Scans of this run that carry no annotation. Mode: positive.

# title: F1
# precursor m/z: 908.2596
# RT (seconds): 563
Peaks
184.073 ... 20
355.068 ... 9
356.069 ... 6
429.091 ... 7
430.086 ... 6
431.087 ... 9
577.514 ... 10
579.530 ... 6
587.467 ... 6
597.488 ... 76
599.502 ... 54
601.509 ... 10
613.485 ... 7
617.518 ... 6
623.496 ... 10
873.687 ... 12
891.710 ... 33
908.258 ... 100

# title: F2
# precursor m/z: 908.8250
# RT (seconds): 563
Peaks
88.113 ... 8
184.074 ... 13
337.274 ... 4
573.489 ... 9
577.517 ... 13
579.539 ... 6
597.488 ... 100
599.501 ... 86
601.518 ... 21
611.460 ... 8
613.483 ... 6
617.507 ... 6
621.484 ... 6
623.501 ... 6
857.759 ... 6
873.714 ... 4
891.704 ... 41

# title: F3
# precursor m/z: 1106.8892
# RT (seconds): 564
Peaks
175.150 ... 1
263.236 ... 2
349.274 ... 1
359.268 ... 1
369.353 ... 26
385.246 ... 2
403.250 ... 3
421.260 ... 1
421.284 ... 1
685.496 ... 1
703.506 ... 19
703.535 ... 7
947.753 ... 2
1071.853 ... 4
1089.839 ... 1
1089.902 ... 2
1103.358 ... 2
1106.885 ... 100

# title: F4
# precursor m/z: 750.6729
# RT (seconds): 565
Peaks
88.114 ... 39
451.378 ... 4
453.393 ... 11
465.393 ... 1
477.392 ... 9
479.409 ... 2
491.408 ... 5
493.423 ... 1
505.425 ... 1
533.456 ... 1
549.484 ... 2
561.486 ... 5
563.504 ... 1
575.502 ... 7
589.516 ... 1
748.285 ... 2
750.671 ... 100

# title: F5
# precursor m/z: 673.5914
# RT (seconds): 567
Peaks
147.115 ... 3
161.130 ... 5
305.245 ... 9
367.336 ... 10
369.351 ... 78
370.358 ... 3
575.479 ... 3
673.587 ... 100

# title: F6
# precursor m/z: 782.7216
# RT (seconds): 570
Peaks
88.113 ... 31
184.074 ... 100
523.469 ... 5
551.504 ... 21
577.512 ... 3
579.538 ... 4
599.501 ... 9
723.491 ... 10
780.088 ... 6
782.720 ... 90

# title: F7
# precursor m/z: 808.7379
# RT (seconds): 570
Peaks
88.114 ... 46
184.073 ... 8
521.458 ... 3
523.472 ... 4
549.488 ... 14
577.519 ... 58
625.513 ... 4
749.503 ... 3
791.672 ... 2
808.732 ... 100

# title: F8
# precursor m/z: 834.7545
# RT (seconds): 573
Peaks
88.113 ... 41
184.073 ... 3
521.450 ... 2
523.470 ... 4
547.470 ... 5
549.485 ... 6
561.451 ... 2
575.501 ... 41
577.518 ... 5
603.532 ... 23
817.691 ... 3
834.746 ... 100

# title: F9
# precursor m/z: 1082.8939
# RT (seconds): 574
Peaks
161.131 ... 1
239.235 ... 3
369.349 ... 29
397.261 ... 4
679.516 ... 40
770.615 ... 2
946.757 ... 1
995.860 ... 3
1022.661 ... 3
1047.848 ... 4
1064.904 ... 2
1065.882 ... 2
1082.885 ... 100

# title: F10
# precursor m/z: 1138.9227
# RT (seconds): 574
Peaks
151.077 ... 1
263.238 ... 1
265.259 ... 2
365.108 ... 2
385.248 ... 1
405.257 ... 2
417.383 ... 1
421.258 ... 2
423.278 ... 2
557.394 ... 2
705.531 ... 18
748.590 ... 1
786.586 ... 1
845.663 ... 1
1051.848 ... 2
1080.810 ... 2
1080.870 ... 2
1138.918 ... 100

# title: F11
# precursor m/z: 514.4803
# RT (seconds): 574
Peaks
88.115 ... 100
102.129 ... 7
133.084 ... 4
328.209 ... 13
413.275 ... 33
514.478 ... 51

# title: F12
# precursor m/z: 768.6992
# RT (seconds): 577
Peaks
184.074 ... 18
467.404 ... 7
468.407 ... 7
469.423 ... 7
470.416 ... 2
494.412 ... 3
495.433 ... 5
496.452 ... 2
497.428 ... 2
497.455 ... 3
521.456 ... 3
522.457 ... 6
523.458 ... 8
550.479 ... 5
551.495 ... 7
579.520 ... 6
627.527 ... 7
768.688 ... 100

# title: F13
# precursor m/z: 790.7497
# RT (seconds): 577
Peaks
261.222 ... 5
263.237 ... 5
491.409 ... 78
493.424 ... 100
495.440 ... 40
517.425 ... 48
519.440 ... 43
521.456 ... 10
545.455 ... 46
547.472 ... 22
573.486 ... 60
575.503 ... 37
601.518 ... 69
603.535 ... 8
755.653 ... 8
773.665 ... 31
788.165 ... 4

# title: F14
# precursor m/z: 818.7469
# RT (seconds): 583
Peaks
518.425 ... 16
519.437 ... 57
520.442 ... 28
521.453 ... 100
522.459 ... 40
523.461 ... 41
544.443 ... 10
545.451 ... 30
546.459 ... 11
547.467 ... 46
572.472 ... 11
573.481 ... 42
574.489 ... 10
575.497 ... 27
600.505 ... 21
601.512 ... 72
603.521 ... 10
801.685 ... 54

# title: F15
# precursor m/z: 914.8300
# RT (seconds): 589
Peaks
88.113 ... 29
575.500 ... 4
577.515 ... 10
578.523 ... 4
579.529 ... 4
599.503 ... 8
601.515 ... 32
602.517 ... 58
603.527 ... 100
604.538 ... 29
605.539 ... 32
614.481 ... 3
615.490 ... 8
617.506 ... 6
626.515 ... 3
627.523 ... 5
879.734 ... 7
897.743 ... 52

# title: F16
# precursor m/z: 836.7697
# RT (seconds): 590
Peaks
88.114 ... 27
184.072 ... 2
313.268 ... 1
523.472 ... 6
549.482 ... 5
551.502 ... 13
563.464 ... 1
577.515 ... 13
579.541 ... 2
605.545 ... 3
819.699 ... 3
836.761 ... 100

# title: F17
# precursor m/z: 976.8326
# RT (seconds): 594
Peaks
88.114 ... 1
100.113 ... 5
894.730 ... 1
958.843 ... 1
973.728 ... 1
976.826 ... 100

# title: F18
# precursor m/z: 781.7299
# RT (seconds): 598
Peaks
481.424 ... 60
482.426 ... 93
494.429 ... 33
496.448 ... 34
507.442 ... 48
508.444 ... 100
509.455 ... 22
510.462 ... 40
521.454 ... 39
522.460 ... 84
524.475 ... 38
535.474 ... 28
536.475 ... 59
538.490 ... 24
563.499 ... 31
564.505 ... 78
578.520 ... 28
592.534 ... 30

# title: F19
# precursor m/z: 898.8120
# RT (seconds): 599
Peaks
576.501 ... 3
577.508 ... 4
597.484 ... 6
598.488 ... 18
599.499 ... 47
600.505 ... 82
601.509 ... 100
602.519 ... 21
603.524 ... 25
604.535 ... 4
863.731 ... 8
881.746 ... 82
895.909 ... 3

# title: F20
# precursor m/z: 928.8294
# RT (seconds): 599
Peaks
88.113 ... 2
100.113 ... 1
102.129 ... 28
603.539 ... 1
648.630 ... 1
911.719 ... 2
928.821 ... 100

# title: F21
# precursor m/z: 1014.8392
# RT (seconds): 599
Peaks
88.113 ... 10
89.116 ... 1
100.110 ... 1
184.071 ... 3
601.520 ... 1
663.564 ... 1
743.413 ... 1
899.750 ... 2
927.720 ... 2
927.767 ... 2
954.683 ... 4
954.723 ... 2
997.638 ... 2
997.657 ... 3
997.758 ... 2
1014.838 ... 100

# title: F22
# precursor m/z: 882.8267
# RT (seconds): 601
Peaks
262.253 ... 7
287.237 ... 7
299.258 ... 6
337.273 ... 6
549.488 ... 10
561.488 ... 100
563.504 ... 20
583.472 ... 10
584.576 ... 10
585.488 ... 24
587.503 ... 11
589.522 ... 7
597.486 ... 9
609.486 ... 7
611.502 ... 7
623.502 ... 32
864.819 ... 53
865.724 ... 45

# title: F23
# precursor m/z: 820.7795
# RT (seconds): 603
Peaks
519.441 ... 4
521.455 ... 100
523.471 ... 72
547.470 ... 95
549.486 ... 81
575.501 ... 93
577.517 ... 25
603.533 ... 42
803.710 ... 10
818.111 ... 3

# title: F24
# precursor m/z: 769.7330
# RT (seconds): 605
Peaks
467.409 ... 17
468.411 ... 28
495.439 ... 54
496.444 ... 100
523.469 ... 16
524.474 ... 40
551.504 ... 14
552.507 ... 44
579.534 ... 5
580.538 ... 17
608.559 ... 3

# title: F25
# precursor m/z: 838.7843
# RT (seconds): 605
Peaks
59.063 ... 1
88.113 ... 26
184.074 ... 8
495.439 ... 6
521.457 ... 8
523.465 ... 6
549.486 ... 6
551.504 ... 13
577.524 ... 4
579.534 ... 5
582.462 ... 3
761.484 ... 3
773.550 ... 3
779.625 ... 3
780.554 ... 2
821.717 ... 2
836.039 ... 3
838.779 ... 100

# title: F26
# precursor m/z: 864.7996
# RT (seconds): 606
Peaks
88.114 ... 30
549.482 ... 1
551.498 ... 11
577.516 ... 13
579.528 ... 2
591.503 ... 1
605.549 ... 2
847.735 ... 2
864.793 ... 100

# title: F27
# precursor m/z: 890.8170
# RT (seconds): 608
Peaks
88.114 ... 29
575.502 ... 4
577.516 ... 20
579.529 ... 8
603.534 ... 4
605.547 ... 1
617.508 ... 1
873.747 ... 4
890.808 ... 100

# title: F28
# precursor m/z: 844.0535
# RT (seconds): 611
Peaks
184.074 ... 96
544.553 ... 16
544.577 ... 24
547.483 ... 24
549.478 ... 100
563.496 ... 24
589.604 ... 25
601.512 ... 33
756.553 ... 75
770.717 ... 28
826.809 ... 74

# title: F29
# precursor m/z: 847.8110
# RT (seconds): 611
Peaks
313.276 ... 5
547.473 ... 22
548.475 ... 40
549.489 ... 43
550.491 ... 72
551.503 ... 24
552.507 ... 44
573.488 ... 54
574.491 ... 100
575.503 ... 30
576.506 ... 58
577.517 ... 6
578.522 ... 12
601.518 ... 15
602.523 ... 39
604.538 ... 6
812.718 ... 11
830.730 ... 31

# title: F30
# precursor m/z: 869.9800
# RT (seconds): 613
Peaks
88.112 ... 20
184.073 ... 10
264.262 ... 7
588.596 ... 16
599.499 ... 10
768.593 ... 12
782.564 ... 100
811.570 ... 12
837.734 ... 9

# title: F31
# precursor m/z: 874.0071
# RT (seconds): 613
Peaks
261.221 ... 8
262.225 ... 5
263.237 ... 8
313.274 ... 6
573.485 ... 35
574.488 ... 54
575.499 ... 71
576.502 ... 94
577.515 ... 33
578.518 ... 49
599.499 ... 61
600.503 ... 100
601.517 ... 17
602.517 ... 34
604.536 ... 4
838.733 ... 17
856.741 ... 84
870.981 ... 6

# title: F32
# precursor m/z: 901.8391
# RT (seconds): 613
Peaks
263.237 ... 3
599.500 ... 8
600.506 ... 35
601.510 ... 77
602.516 ... 100
603.524 ... 87
604.529 ... 80
605.540 ... 10
606.541 ... 9
866.760 ... 8
884.767 ... 75
898.909 ... 4

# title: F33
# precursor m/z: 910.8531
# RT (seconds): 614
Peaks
262.253 ... 6
264.269 ... 9
563.501 ... 23
575.502 ... 6
577.518 ... 13
589.518 ... 67
591.534 ... 5
601.517 ... 9
606.616 ... 6
611.502 ... 27
612.606 ... 20
613.516 ... 21
623.502 ... 12
625.519 ... 16
637.514 ... 19
651.534 ... 13
892.846 ... 100
893.757 ... 46

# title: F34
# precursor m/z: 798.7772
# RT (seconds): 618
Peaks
495.438 ... 5
496.443 ... 15
497.444 ... 16
523.470 ... 31
524.474 ... 94
525.477 ... 100
551.499 ... 12
552.504 ... 42
553.508 ... 52
580.536 ... 9
581.540 ... 14

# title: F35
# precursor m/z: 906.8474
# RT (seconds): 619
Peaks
102.129 ... 44
624.502 ... 1
906.838 ... 100

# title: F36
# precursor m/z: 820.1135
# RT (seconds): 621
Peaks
184.069 ... 70
523.474 ... 39
547.468 ... 100
549.476 ... 60
563.512 ... 41

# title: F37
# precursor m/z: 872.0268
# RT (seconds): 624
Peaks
264.270 ... 21
265.269 ... 24
573.496 ... 32
574.488 ... 100
575.500 ... 82
576.513 ... 48
597.480 ... 11
598.485 ... 54
599.487 ... 15
600.499 ... 35
601.516 ... 43
615.647 ... 11
784.582 ... 85
854.683 ... 26
854.714 ... 39
854.785 ... 33
854.814 ... 26
869.035 ... 13

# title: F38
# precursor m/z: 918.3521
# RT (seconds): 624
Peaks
612.883 ... 17
613.889 ... 100
614.896 ... 17
918.348 ... 89

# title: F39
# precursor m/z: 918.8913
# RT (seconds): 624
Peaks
88.113 ... 11
612.881 ... 9
613.889 ... 100
614.893 ... 98
615.894 ... 9

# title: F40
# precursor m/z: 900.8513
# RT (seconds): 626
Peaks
245.227 ... 3
263.237 ... 10
265.253 ... 7
289.253 ... 3
337.274 ... 3
339.290 ... 12
575.502 ... 13
577.517 ... 27
599.500 ... 51
601.515 ... 100
603.125 ... 6
603.530 ... 94
605.543 ... 16
627.532 ... 34
865.761 ... 15
883.770 ... 83
897.924 ... 7

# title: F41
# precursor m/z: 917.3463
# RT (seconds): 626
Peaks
611.879 ... 6
612.884 ... 70
613.891 ... 39
614.894 ... 4
917.345 ... 100

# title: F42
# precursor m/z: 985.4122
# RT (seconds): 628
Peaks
88.114 ... 4
102.129 ... 100
103.133 ... 10
985.413 ... 24

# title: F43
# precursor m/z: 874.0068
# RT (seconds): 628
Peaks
263.235 ... 8
551.500 ... 8
573.486 ... 16
574.493 ... 26
575.500 ... 88
576.505 ... 100
577.517 ... 53
578.522 ... 20
599.501 ... 32
600.506 ... 69
601.516 ... 61
602.514 ... 17
603.535 ... 7
758.586 ... 7
786.597 ... 12
856.742 ... 49
857.756 ... 8
870.980 ... 9

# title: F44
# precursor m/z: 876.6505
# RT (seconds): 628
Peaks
265.252 ... 5
575.501 ... 13
576.506 ... 5
577.515 ... 100
578.523 ... 6
579.526 ... 13
602.520 ... 5
603.531 ... 84
605.544 ... 4
859.771 ... 12
873.998 ... 4

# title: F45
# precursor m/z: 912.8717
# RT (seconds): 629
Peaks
203.180 ... 5
264.268 ... 13
269.227 ... 6
287.237 ... 9
565.516 ... 12
591.533 ... 100
599.500 ... 7
611.503 ... 8
613.518 ... 22
614.621 ... 15
615.532 ... 6
625.518 ... 24
627.531 ... 8
630.616 ... 13
632.628 ... 28
639.534 ... 6
894.861 ... 71
895.770 ... 25

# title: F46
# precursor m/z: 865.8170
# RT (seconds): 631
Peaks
59.064 ... 11
550.489 ... 7
563.502 ... 10
564.495 ... 15
565.518 ... 58
566.521 ... 89
567.533 ... 7
568.530 ... 6
577.514 ... 48
578.521 ... 76
580.539 ... 6
590.521 ... 7
591.533 ... 43
592.535 ... 100
605.550 ... 8
606.549 ... 14
609.537 ... 8
848.790 ... 5

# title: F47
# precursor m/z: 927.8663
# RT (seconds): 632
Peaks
287.236 ... 9
339.288 ... 12
577.517 ... 33
578.520 ... 57
603.533 ... 34
604.535 ... 63
605.548 ... 39
606.549 ... 78
625.514 ... 21
626.520 ... 40
627.532 ... 45
628.535 ... 95
629.550 ... 8
630.549 ... 18
653.547 ... 24
654.551 ... 64
892.781 ... 10
910.790 ... 100

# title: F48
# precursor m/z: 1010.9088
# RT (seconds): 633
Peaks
100.110 ... 2
102.129 ... 27
369.341 ... 4
577.516 ... 3
581.565 ... 2
603.537 ... 6
737.355 ... 2
876.785 ... 4
876.810 ... 4
1010.903 ... 100

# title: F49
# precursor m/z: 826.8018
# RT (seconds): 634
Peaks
523.466 ... 1
524.475 ... 4
525.474 ... 4
551.501 ... 7
552.506 ... 26
553.508 ... 32
580.538 ... 2
581.535 ... 3
753.728 ... 3
826.799 ... 100

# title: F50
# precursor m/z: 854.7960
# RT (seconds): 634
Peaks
184.076 ... 1
524.479 ... 1
551.501 ... 7
552.500 ... 8
553.508 ... 13
554.514 ... 15
555.514 ... 9
577.515 ... 4
578.520 ... 7
579.520 ... 26
580.527 ... 34
581.527 ... 24
608.565 ... 1
609.570 ... 1
850.789 ... 1
852.064 ... 1
854.795 ... 100

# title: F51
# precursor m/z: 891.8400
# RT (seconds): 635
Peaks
575.500 ... 3
576.512 ... 3
577.512 ... 6
578.513 ... 9
589.516 ... 3
590.517 ... 6
591.533 ... 56
592.537 ... 100
593.551 ... 4
594.559 ... 6
603.534 ... 25
604.534 ... 60
606.552 ... 5
609.541 ... 3
617.545 ... 8
618.549 ... 15
873.863 ... 11
874.789 ... 5

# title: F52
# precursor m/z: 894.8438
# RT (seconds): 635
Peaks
88.113 ... 12
550.491 ... 1
551.513 ... 2
577.518 ... 4
578.527 ... 3
579.549 ... 1
591.534 ... 1
593.549 ... 1
594.549 ... 5
599.473 ... 3
606.544 ... 5
612.491 ... 1
623.495 ... 2
829.636 ... 2
829.689 ... 2
891.950 ... 1
892.013 ... 1
894.842 ... 100

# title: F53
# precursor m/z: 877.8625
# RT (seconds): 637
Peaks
265.254 ... 5
575.503 ... 30
576.506 ... 46
577.516 ... 78
578.520 ... 100
579.533 ... 29
580.535 ... 43
603.532 ... 64
604.536 ... 91
605.551 ... 4
606.550 ... 8
860.777 ... 15
875.002 ... 5

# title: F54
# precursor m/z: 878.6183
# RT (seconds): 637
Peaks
575.504 ... 7
576.507 ... 23
577.515 ... 60
578.522 ... 96
579.525 ... 100
580.538 ... 21
581.540 ... 21
603.535 ... 22
604.538 ... 72
605.542 ... 86
607.557 ... 4
861.782 ... 8
876.005 ... 4

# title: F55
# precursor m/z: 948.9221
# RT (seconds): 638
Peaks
88.114 ... 100
89.116 ... 15
102.128 ... 38
577.513 ... 5
603.534 ... 5
612.885 ... 12
613.894 ... 10
644.940 ... 34
645.945 ... 15
945.849 ... 6

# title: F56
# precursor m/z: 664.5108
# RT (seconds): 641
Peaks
88.125 ... 5
102.126 ... 9
233.181 ... 4
273.251 ... 11
321.248 ... 12
369.349 ... 100
369.374 ... 20
496.283 ... 27
552.327 ... 6
563.410 ... 3
577.427 ... 14
608.397 ... 29
629.519 ... 3
629.544 ... 10
647.416 ... 35

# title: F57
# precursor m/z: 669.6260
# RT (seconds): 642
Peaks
369.351 ... 25
370.355 ... 82
371.358 ... 100
372.361 ... 48
669.625 ... 50

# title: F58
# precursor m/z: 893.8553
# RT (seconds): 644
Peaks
59.063 ... 17
577.513 ... 35
578.518 ... 65
579.524 ... 9
580.527 ... 9
591.530 ... 27
592.529 ... 69
593.540 ... 81
594.547 ... 100
595.553 ... 7
596.558 ... 6
604.533 ... 9
605.545 ... 37
606.548 ... 46
608.567 ... 6
619.559 ... 33
620.564 ... 58
890.969 ... 7

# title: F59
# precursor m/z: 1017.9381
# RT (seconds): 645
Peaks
102.128 ... 2
243.210 ... 1
369.350 ... 37
647.573 ... 2
649.589 ... 2
737.697 ... 3
883.747 ... 2
1017.929 ... 100

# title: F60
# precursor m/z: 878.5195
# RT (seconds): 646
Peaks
265.253 ... 4
551.503 ... 6
577.516 ... 93
579.531 ... 91
605.547 ... 100
607.559 ... 3
861.788 ... 7
876.009 ... 5

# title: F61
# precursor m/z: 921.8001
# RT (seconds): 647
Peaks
59.063 ... 44
60.084 ... 13
88.112 ... 10
577.519 ... 100
578.539 ... 14
579.533 ... 79
605.550 ... 73
605.585 ... 9
606.551 ... 23
619.543 ... 9
619.557 ... 17
621.549 ... 20
621.592 ... 11
798.757 ... 13
806.544 ... 13
861.799 ... 42
918.889 ... 9
919.014 ... 9

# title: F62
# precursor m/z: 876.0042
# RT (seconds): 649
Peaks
263.235 ... 3
575.503 ... 46
576.505 ... 92
577.519 ... 41
578.520 ... 80
589.545 ... 5
590.553 ... 3
601.518 ... 43
602.523 ... 100
603.542 ... 5
604.546 ... 7
788.610 ... 5
840.763 ... 4
858.761 ... 22

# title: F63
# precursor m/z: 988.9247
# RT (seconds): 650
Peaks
100.113 ... 1
102.129 ... 26
988.922 ... 100

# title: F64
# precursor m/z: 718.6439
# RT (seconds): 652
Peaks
175.145 ... 3
184.076 ... 6
369.352 ... 100
397.384 ... 14
658.620 ... 5
718.642 ... 52

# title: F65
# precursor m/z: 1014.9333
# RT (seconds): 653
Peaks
88.114 ... 3
100.116 ... 1
102.129 ... 13
369.347 ... 1
633.565 ... 2
667.613 ... 1
684.584 ... 1
996.896 ... 1
997.874 ... 2
1014.932 ... 100

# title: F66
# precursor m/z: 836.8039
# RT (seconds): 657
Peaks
184.073 ... 4
537.522 ... 56
551.498 ... 6
563.537 ... 100
565.552 ... 7
577.515 ... 17
591.568 ... 5
819.780 ... 14
836.799 ... 66

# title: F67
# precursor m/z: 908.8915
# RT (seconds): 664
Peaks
551.500 ... 5
578.520 ... 4
579.529 ... 25
605.547 ... 13
606.551 ... 43
607.560 ... 100
608.568 ... 25
609.570 ... 28
634.583 ... 6
635.593 ... 31

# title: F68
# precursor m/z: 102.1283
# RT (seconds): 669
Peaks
57.073 ... 2
58.068 ... 16
60.048 ... 51
60.084 ... 44
72.084 ... 3
74.098 ... 10
102.129 ... 100

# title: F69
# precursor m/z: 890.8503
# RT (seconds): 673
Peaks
547.478 ... 2
549.478 ... 2
563.537 ... 2
575.503 ... 9
577.513 ... 2
589.553 ... 17
591.570 ... 69
593.582 ... 52
603.537 ... 14
605.554 ... 5
617.582 ... 52
619.595 ... 9
645.617 ... 9
873.825 ... 12
890.840 ... 100

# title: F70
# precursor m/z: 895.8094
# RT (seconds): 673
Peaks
579.535 ... 1
580.540 ... 1
593.541 ... 1
594.555 ... 1
597.486 ... 1
600.520 ... 1
607.575 ... 1
608.563 ... 1
622.571 ... 1
756.751 ... 1
808.569 ... 1
810.621 ... 1
822.808 ... 1
830.677 ... 1
892.923 ... 1
895.803 ... 100

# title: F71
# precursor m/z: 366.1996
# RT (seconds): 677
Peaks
88.113 ... 52
173.062 ... 3
201.041 ... 9
279.093 ... 100
296.915 ... 4
349.263 ... 3
366.195 ... 23

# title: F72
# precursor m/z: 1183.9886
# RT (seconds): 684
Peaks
429.371 ... 36
445.366 ... 20
503.422 ... 2
884.769 ... 3
1183.987 ... 100

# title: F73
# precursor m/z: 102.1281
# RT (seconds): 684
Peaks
57.073 ... 2
58.068 ... 15
60.048 ... 37
60.084 ... 42
72.083 ... 2
74.098 ... 10
102.129 ... 100

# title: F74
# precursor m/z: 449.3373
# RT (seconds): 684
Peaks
59.063 ... 76
88.114 ... 4
102.127 ... 10
350.346 ... 3
449.338 ... 100

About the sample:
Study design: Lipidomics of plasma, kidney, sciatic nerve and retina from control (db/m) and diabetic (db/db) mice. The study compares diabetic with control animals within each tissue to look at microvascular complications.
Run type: pooled QC
Dataset: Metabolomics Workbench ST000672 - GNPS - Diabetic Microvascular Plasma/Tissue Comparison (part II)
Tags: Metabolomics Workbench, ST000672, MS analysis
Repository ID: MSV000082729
